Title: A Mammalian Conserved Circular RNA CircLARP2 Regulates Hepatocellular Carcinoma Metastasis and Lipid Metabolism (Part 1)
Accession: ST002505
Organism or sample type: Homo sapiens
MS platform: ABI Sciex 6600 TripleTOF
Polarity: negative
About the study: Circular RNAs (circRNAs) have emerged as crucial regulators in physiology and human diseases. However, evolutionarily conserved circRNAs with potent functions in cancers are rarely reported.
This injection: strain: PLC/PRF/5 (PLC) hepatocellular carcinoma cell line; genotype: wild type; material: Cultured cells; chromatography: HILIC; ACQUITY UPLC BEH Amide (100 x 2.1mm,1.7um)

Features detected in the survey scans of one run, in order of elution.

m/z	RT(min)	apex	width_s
305.0831	0.56	1.4e5	5
215.8687	0.75	7.5e5	3
217.8657	0.75	4.8e5	3
221.8427	0.77	1.2e6	4
265.8517	0.77	5.6e5	3
329.0312	0.77	4.3e5	6
267.8488	0.77	3.1e5	4
231.9320	0.77	2.9e5	4
311.0208	0.77	1.1e5	3
211.0014	0.78	9.2e5	4
208.8453	0.80	1.3e6	3
272.7959	0.80	1.3e6	3
442.6778	0.80	1.3e6	3
304.0640	0.80	1.1e6	4
222.0774	0.80	1.0e6	4
252.0883	0.80	6.7e5	4
444.6751	0.82	1.4e6	3
386.7165	0.82	1.2e6	3
278.8304	0.82	1.1e6	3
324.7634	0.82	1.1e6	3
218.1035	0.82	9.6e5	6
267.0742	0.82	9.2e5	5
212.8395	0.82	8.8e5	3
218.8741	0.82	6.4e5	3
286.7728	0.82	5.0e5	3
375.0320	0.82	4.3e5	4
242.0804	0.82	2.0e5	7
288.8595	0.83	1.5e6	3
240.9292	0.83	1.4e6	4
308.9170	0.83	1.3e6	4
225.0616	0.83	1.1e6	5
282.0603	0.83	1.1e6	3
230.9003	0.83	1.1e6	4
261.0420	0.83	1.0e6	4
295.0655	0.83	9.3e5	3
240.0227	0.83	8.3e5	4
500.8542	0.83	7.3e5	3
227.0776	0.83	6.3e5	5
333.0927	0.83	5.9e5	6
243.0627	0.83	5.1e5	6
